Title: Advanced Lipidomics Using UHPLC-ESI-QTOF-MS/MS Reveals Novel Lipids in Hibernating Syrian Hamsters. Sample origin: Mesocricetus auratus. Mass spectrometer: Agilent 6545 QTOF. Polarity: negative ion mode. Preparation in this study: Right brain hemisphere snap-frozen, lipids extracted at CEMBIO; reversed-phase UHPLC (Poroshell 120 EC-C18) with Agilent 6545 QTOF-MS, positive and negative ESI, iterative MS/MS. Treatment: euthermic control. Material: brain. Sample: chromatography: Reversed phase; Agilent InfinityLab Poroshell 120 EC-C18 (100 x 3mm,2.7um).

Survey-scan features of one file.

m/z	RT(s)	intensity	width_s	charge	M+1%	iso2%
305.022	704	3.3e3	11	-	-	-
671.557	704	3.2e3	3	1	51	-
397.331	704	3.0e3	20	-	-	-
983.017	704	2.8e3	14	-	-	-
659.480	704	2.0e3	4	1	51	-
644.539	704	2.0e3	3	-	-	-
499.274	704	1.9e3	17	-	-	-
665.535	704	1.3e3	5	-	-	-
447.269	704	1.2e3	11	-	-	-
180.974	704	1.2e3	13	-	-	-
686.533	704	1.2e3	3	-	-	-
442.264	704	1.2e3	6	-	-	-
294.179	704	1.0e3	7	-	-	-
116.972	704	9.8e2	4	-	-	-
419.238	704	9.4e2	3	-	-	-
793.559	705	7.5e3	3	-	-	-
886.594	705	7.2e3	5	1	51	-
871.577	705	3.1e3	3	-	-	-
723.577	705	3.0e3	15	-	-	-
968.598	705	2.8e3	4	1	53	-
939.675	705	1.8e3	2	-	-	-
312.297	705	1.8e3	12	-	-	-
878.580	705	1.7e3	19	1	70	-
483.300	705	1.7e3	14	-	-	-
1050.598	705	1.2e3	2	-	-	-
288.029	705	9.8e2	5	-	-	-
921.564	705	9.4e2	8	-	-	-
766.574	705	2.5e3	6	1	50	-
634.577	705	2.4e3	3	1	51	-
116.928	705	2.3e3	13	-	-	-
694.598	705	1.9e3	6	1	61	-
601.342	705	1.8e3	18	-	-	-
983.994	705	1.0e3	3	-	-	-
411.383	705	9.9e2	4	-	-	-
1106.586	706	4.7e3	3	1	57	-
828.652	706	4.1e3	3	1	51	-
205.159	706	1.1e3	13	-	-	-
715.552	706	1.0e3	2	-	-	-
253.081	706	1.0e3	5	-	-	-
794.650	706	8.1e3	3	1	53	16
897.591	706	4.5e3	4	1	54	-
887.698	706	4.2e3	3	1	34	-
863.659	706	3.5e3	4	-	-	-
936.674	706	3.4e3	3	1	60	-
650.302	706	3.0e3	4	1	31	-
1558.156	706	3.0e3	2	1	104	-
833.629	706	2.8e3	4	-	-	-
808.588	706	2.0e3	4	1	68	-
678.602	706	2.0e3	4	1	49	-
1188.589	706	1.7e3	3	-	-	-
869.613	706	1.6e3	4	-	-	-
568.298	706	1.5e3	4	-	-	-
958.566	706	1.3e3	2	-	-	-
904.654	707	5.0e3	3	1	44	-
836.535	707	4.4e3	3	1	51	-
863.554	707	4.3e3	3	-	-	-
325.310	707	2.5e3	35	-	-	-
783.598	707	2.4e3	4	1	55	-
1580.137	707	2.2e3	2	1	90	64
685.496	707	2.2e3	4	1	42	-
925.624	707	2.2e3	2	1	78	-
732.305	707	1.6e3	3	-	-	-
918.540	707	1.5e3	3	1	70	-
628.319	707	1.4e3	3	-	-	-
565.438	707	1.4e3	3	-	-	-
1564.185	707	1.2e3	2	-	-	-
792.325	707	1.1e3	2	-	-	-
1000.540	707	1.1e3	2	-	-	-
439.378	707	3.1e3	28	-	-	-
699.478	707	2.4e3	25	-	-	-
884.578	707	2.0e3	2	1	56	-
710.322	707	1.3e3	3	-	-	-
1163.749	707	1.0e3	2	-	-	-
311.294	708	7.3e3	34	-	-	-
970.718	708	4.6e3	3	1	61	22
784.546	708	4.4e3	3	1	47	-
667.562	708	4.2e3	2	1	49	-
101.933	708	3.4e3	13	-	-	-
808.665	708	3.2e3	3	1	53	-
868.606	708	2.1e3	15	-	-	-
640.545	708	1.6e3	2	-	-	-
950.688	708	1.4e3	2	-	-	-
829.584	708	1.4e3	10	-	-	-
713.432	708	1.1e3	6	-	-	-
139.022	708	1.3e3	20	-	-	-
119.923	708	1.3e3	13	-	-	-
454.397	708	1.2e3	21	-	-	-
102.974	708	1.1e3	66	-	-	-
759.498	708	9.6e2	5	-	-	-
846.662	709	7.6e3	2	1	51	-
822.620	709	7.5e3	2	1	62	-
813.538	709	4.1e3	2	-	-	-
425.362	709	3.8e3	33	-	-	-
786.518	709	3.7e3	2	-	-	-
1056.571	709	3.2e3	2	-	-	-
758.575	709	3.1e3	5	1	45	-
922.660	709	2.8e3	4	-	-	-
928.670	709	2.5e3	5	1	54	-
699.587	709	1.5e3	2	-	-	-
700.482	709	1.4e3	21	-	-	-
596.542	709	1.4e3	18	-	-	-
134.894	709	1.3e3	3	-	-	-
840.572	709	1.3e3	5	-	-	-
875.656	709	5.5e3	2	1	60	-
1458.125	709	4.5e3	2	1	102	44
856.642	709	4.3e3	3	-	-	-
544.509	709	3.1e3	2	-	-	-
1480.107	709	2.8e3	2	1	104	-
1542.227	709	2.4e3	2	1	91	-
1517.216	709	1.9e3	2	-	-	-
660.592	709	1.8e3	2	-	-	-
826.538	709	1.8e3	3	-	-	-
926.652	709	1.7e3	2	-	-	-
223.081	709	1.3e3	12	-	-	-
722.632	709	1.3e3	9	-	-	-
653.498	709	1.3e3	14	-	-	-
682.533	709	1.1e3	7	-	-	-
726.622	709	1.1e3	2	-	-	-
880.682	710	4.0e3	2	-	-	-
806.625	710	3.3e3	6	-	-	-
1506.123	710	2.3e3	2	1	88	73
784.586	710	1.9e3	4	-	-	-
789.615	710	1.3e3	4	-	-	-
309.221	710	1.2e3	2	-	-	-
820.664	710	1.0e3	3	-	-	-
1484.141	710	5.2e3	3	1	88	44
952.721	710	2.1e3	3	1	58	-
883.666	710	2.0e3	4	-	-	-
899.676	710	1.6e3	2	-	-	-
910.679	711	7.2e3	3	1	53	-
1150.852	711	6.7e3	3	1	71	35
924.688	711	6.7e3	4	-	-	-
1136.836	711	6.0e3	3	1	73	50
1116.868	711	5.6e3	4	1	71	46
870.663	711	5.1e3	2	-	-	-
930.597	711	5.0e3	4	1	63	25
1082.914	711	4.0e3	3	1	49	-
1604.241	711	3.1e3	4	1	110	-
1637.233	711	2.8e3	3	1	65	-
1124.835	711	2.4e3	3	1	71	-
1646.294	711	2.3e3	3	1	101	73
934.665	711	2.2e3	2	1	60	-
1090.847	711	2.2e3	3	1	61	-
982.657	711	2.2e3	4	1	69	-
1110.821	711	2.0e3	3	1	66	-
916.668	711	1.8e3	3	1	57	-
1578.224	711	1.6e3	3	1	78	-
923.689	711	1.6e3	3	-	-	-
880.574	711	1.5e3	3	-	-	-
964.672	711	1.4e3	4	1	71	-
867.618	711	1.1e3	2	-	-	-
1108.932	711	7.8e3	4	1	76	32
1102.852	711	7.1e3	4	1	69	49
1080.901	711	5.5e3	3	1	65	-
1164.867	711	4.8e3	3	1	69	34
1130.883	711	4.5e3	3	1	80	37
906.588	711	3.9e3	5	1	48	-
1672.311	711	3.6e3	3	1	104	63
956.702	711	3.1e3	4	1	73	-
1598.297	711	3.0e3	2	1	106	-
1510.155	711	2.9e3	4	1	94	50
1103.731	711	2.5e3	2	1	82	-
1076.836	711	2.1e3	4	1	65	-
1122.820	711	1.7e3	2	1	77	-
1054.884	711	1.7e3	3	-	-	-
1144.899	711	1.7e3	3	1	82	-
930.685	711	1.6e3	3	1	66	-
921.648	711	1.4e3	3	-	-	-
1603.228	711	1.0e3	2	-	-	-
815.625	712	2.3e3	4	1	56	-
1662.246	712	2.2e3	4	1	99	62
662.607	712	1.2e3	2	-	-	-
1532.136	712	1.1e3	4	1	89	-
915.691	712	1.0e3	2	-	-	-
640.587	712	4.2e3	3	1	45	-
610.576	712	4.0e3	4	1	54	-
905.633	712	3.4e3	2	-	-	-
879.620	712	2.8e3	2	-	-	-
866.661	712	2.2e3	3	1	64	-
1129.746	712	1.8e3	2	-	-	-
807.628	712	1.8e3	5	-	-	-
810.646	712	1.2e3	3	-	-	-
988.666	713	6.7e3	5	1	58	21
918.670	713	3.5e3	2	1	54	-
904.592	713	3.5e3	5	-	-	-
1022.671	713	3.2e3	5	1	59	-
389.290	713	2.3e3	7	-	-	-
962.652	713	1.9e3	5	1	61	-
635.525	713	1.8e3	4	-	-	-
1044.654	713	1.4e3	2	-	-	-
306.217	713	1.2e3	29	-	-	-
629.491	713	6.2e3	2	1	48	37
118.923	713	6.0e3	3	-	-	-
523.330	713	4.9e3	19	1	40	-
1070.670	713	4.8e3	3	1	56	-
282.251	713	3.7e3	368	-	-	-
319.230	713	3.2e3	88	-	-	-
830.672	713	2.5e3	3	1	59	-
696.614	713	1.9e3	4	-	-	-
292.202	713	1.6e3	77	-	-	-
713.603	713	1.6e3	3	-	-	-
852.562	713	1.5e3	4	-	-	-
944.639	713	1.3e3	4	-	-	-
309.172	713	1.1e3	6	-	-	-
850.675	714	7.3e3	3	1	56	18
339.325	714	5.5e3	37	1	30	-
1000.584	714	4.0e3	3	1	57	-
856.606	714	4.0e3	17	1	58	-
831.597	714	2.3e3	16	-	-	-
415.306	714	2.1e3	4	-	-	-
691.551	714	2.1e3	3	-	-	-
796.665	714	2.0e3	2	-	-	-
812.534	714	1.8e3	2	-	-	-
663.532	714	1.5e3	2	-	-	-
714.616	714	1.0e3	3	-	-	-
862.594	714	7.9e3	3	-	-	-
285.221	714	7.1e3	3	1	24	-
211.061	714	6.8e3	47	-	-	-
848.807	714	6.6e3	3	1	61	-
303.232	714	6.4e3	3	1	22	-
417.321	714	6.4e3	4	1	24	-
419.301	714	5.4e3	24	1	31	-
899.771	714	4.5e3	3	1	58	-
676.598	714	4.4e3	3	1	52	-
675.541	714	3.7e3	3	1	54	-
689.538	714	3.5e3	3	1	47	-
752.550	714	3.5e3	3	1	71	-
437.289	714	3.3e3	3	-	-	-
724.518	714	3.1e3	2	1	59	-
927.801	714	3.1e3	3	1	76	-
682.511	714	2.8e3	2	-	-	-
843.595	714	2.5e3	16	-	-	-
740.639	714	1.7e3	4	-	-	-
116.927	714	1.6e3	4	-	-	-
945.601	714	1.3e3	7	-	-	-
670.598	714	1.2e3	2	-	-	-
671.385	714	1.2e3	5	-	-	-
594.409	714	1.0e3	4	-	-	-
636.593	715	6.5e3	3	1	51	-
732.576	715	5.1e3	6	1	41	-
638.573	715	4.0e3	3	-	-	-
639.571	715	2.7e3	5	-	-	-
697.542	715	2.5e3	3	-	-	-
1538.232	715	2.4e3	2	1	93	61
877.697	715	1.7e3	3	-	-	-
902.852	715	1.5e3	4	-	-	-
611.365	715	1.2e3	8	-	-	-
533.387	715	1.1e3	6	-	-	-
1564.248	715	7.7e3	3	1	106	58
618.582	715	5.8e3	5	1	46	-
681.613	715	5.0e3	3	-	-	-
972.671	715	4.7e3	3	1	56	-
1086.857	715	3.0e3	3	1	72	33
1100.873	715	2.5e3	3	1	85	-
1134.857	715	2.4e3	3	1	80	-
1114.889	715	1.9e3	3	1	63	-
1148.873	715	1.9e3	2	-	-	-
855.674	715	1.6e3	2	-	-	-
1006.676	715	1.2e3	2	-	-	-
171.138	715	1.1e3	3	-	-	-
1092.937	716	7.5e3	3	1	78	30
892.693	716	6.3e3	4	1	62	43
818.627	716	6.2e3	3	1	47	43
1064.906	716	6.1e3	3	1	60	37
1054.675	716	4.2e3	3	1	61	-
890.591	716	2.9e3	3	1	58	-
1590.263	716	2.9e3	3	1	111	-
940.704	716	2.8e3	2	-	-	-
896.646	716	2.7e3	3	1	50	-
792.590	716	2.6e3	6	1	63	-
1681.363	716	2.3e3	2	1	104	-
1120.842	716	1.9e3	3	1	93	-
1114.696	716	1.5e3	3	-	-	-
929.648	716	1.5e3	2	-	-	-
1117.698	716	3.4e3	3	1	50	-
927.675	716	3.3e3	3	-	-	-
769.621	716	2.9e3	2	1	53	-
593.408	716	2.2e3	15	-	-	-
822.642	716	1.9e3	3	-	-	-
519.369	716	1.9e3	24	-	-	-
912.677	716	1.4e3	3	-	-	-
661.539	717	3.9e3	9	1	40	-
624.570	717	3.8e3	28	-	-	-
695.630	717	3.7e3	3	1	59	-
625.562	717	1.8e3	4	-	-	-
553.497	717	5.5e3	3	1	41	-
930.641	717	3.3e3	6	1	66	-
1191.780	717	1.8e3	3	-	-	-
682.578	718	5.7e3	6	1	31	-
765.624	718	4.7e3	5	-	-	-
684.612	718	3.4e3	3	-	-	-
1056.901	718	3.0e3	3	1	70	-
1583.262	718	2.8e3	3	1	55	-
1628.342	718	2.7e3	2	1	99	-
1110.948	718	2.5e3	3	-	-	-
1072.685	718	2.3e3	5	1	61	-
1082.917	718	2.1e3	2	-	-	-
1556.243	718	2.0e3	2	1	101	-
958.720	718	1.9e3	2	-	-	-
699.575	718	1.8e3	4	-	-	-
692.617	718	1.2e3	2	-	-	-
960.643	718	6.8e3	3	1	57	26
710.629	718	6.5e3	3	1	44	-
1000.737	718	5.7e3	2	1	73	-
932.612	718	5.7e3	4	1	66	26
854.589	718	5.3e3	4	1	53	-
1050.704	718	4.6e3	3	1	66	-
964.667	718	4.4e3	3	1	59	-
1084.931	718	4.4e3	3	1	84	-
1046.670	718	4.2e3	3	1	55	-
986.659	718	3.9e3	3	1	78	-
990.682	718	2.5e3	4	1	67	-
1600.270	718	2.4e3	2	1	107	-
1078.851	718	2.4e3	2	1	62	-
959.637	718	2.3e3	3	-	-	-
1092.866	718	2.2e3	3	-	-	-
928.869	718	2.1e3	2	-	-	-
1126.850	718	1.9e3	2	-	-	-
776.552	718	1.6e3	3	-	-	-
853.641	718	1.6e3	3	-	-	-
911.708	718	1.6e3	4	-	-	-
1140.866	718	1.6e3	2	-	-	-
918.640	718	1.6e3	2	-	-	-
936.592	718	1.5e3	3	-	-	-
1112.836	718	1.5e3	2	-	-	-
690.602	718	1.5e3	2	-	-	-
918.687	718	1.4e3	2	-	-	-
1609.279	718	1.4e3	2	-	-	-
981.705	719	4.2e3	2	-	-	-
830.591	719	4.0e3	22	-	-	-
824.580	719	3.6e3	3	1	61	-
453.393	719	3.4e3	32	-	-	-
920.680	719	3.0e3	4	1	69	-
840.643	719	2.9e3	2	-	-	-
673.540	719	2.7e3	4	-	-	-
667.515	719	2.5e3	18	1	44	-
1034.756	719	2.2e3	2	-	-	-
932.702	719	1.9e3	2	-	-	-
1152.868	719	1.5e3	2	-	-	-
1036.696	719	6.9e3	7	-	-	-
880.603	719	6.4e3	4	1	53	25
805.596	719	5.5e3	4	-	-	-
1052.768	719	5.3e3	3	1	72	29
944.611	719	4.6e3	2	1	63	-
972.646	719	4.5e3	2	1	71	-
1096.934	719	3.1e3	2	-	-	-
857.606	719	2.7e3	5	-	-	-
766.627	719	2.6e3	5	-	-	-
1131.762	719	2.3e3	2	1	80	-
1104.869	719	2.1e3	4	1	91	97
223.024	719	1.9e3	7	-	-	-
1118.884	719	1.8e3	4	-	-	-
1138.853	719	1.8e3	2	-	-	-
771.456	719	1.7e3	19	-	-	-
613.361	719	1.7e3	38	-	-	-
911.646	719	1.6e3	4	-	-	-
982.673	720	4.8e3	6	1	64	34
1038.662	720	4.4e3	5	1	60	-
976.669	720	4.1e3	3	1	54	-
481.425	720	3.8e3	36	-	-	-
883.611	720	3.6e3	3	1	57	-
1058.672	720	3.5e3	3	1	65	-
962.608	720	1.8e3	3	-	-	-
1064.676	720	1.6e3	4	-	-	-
641.536	720	1.6e3	4	-	-	-
855.656	720	6.2e3	4	1	58	-
852.691	720	5.8e3	3	1	56	-
976.735	720	5.0e3	2	1	58	-
824.613	720	3.6e3	5	1	48	-
495.441	720	2.4e3	20	-	-	-
912.706	720	2.0e3	4	-	-	-
724.581	720	1.5e3	18	-	-	-
906.605	720	1.3e3	2	-	-	-
354.344	720	1.2e3	22	-	-	-
483.316	720	1.1e3	11	-	-	-
970.614	721	3.4e3	4	1	62	-
288.029	721	1.6e3	71	-	-	-
1120.663	721	1.5e3	4	-	-	-
713.433	721	1.5e3	24	-	-	-
223.081	721	1.4e3	22	-	-	-
583.389	721	1.2e3	22	-	-	-
772.458	721	1.2e3	8	-	-	-
942.634	721	7.4e3	2	1	71	46
708.579	721	4.4e3	2	-	-	-
893.687	721	3.2e3	3	-	-	-
630.558	721	3.0e3	3	-	-	-
1094.952	721	3.0e3	2	1	80	-
709.565	721	3.0e3	8	-	-	-
910.710	721	2.8e3	2	-	-	-
594.581	721	2.4e3	2	-	-	-
1066.921	721	2.3e3	2	-	-	-
1057.746	721	2.0e3	3	1	90	-
1122.857	721	1.9e3	2	-	-	-
1116.713	721	1.9e3	2	-	-	-
1084.766	721	1.4e3	2	-	-	-
907.656	721	1.4e3	3	-	-	-
1029.771	722	6.8e3	2	-	-	-
683.593	722	5.5e3	4	1	45	-
898.664	722	5.0e3	4	1	51	-
353.341	722	4.8e3	17	-	-	-
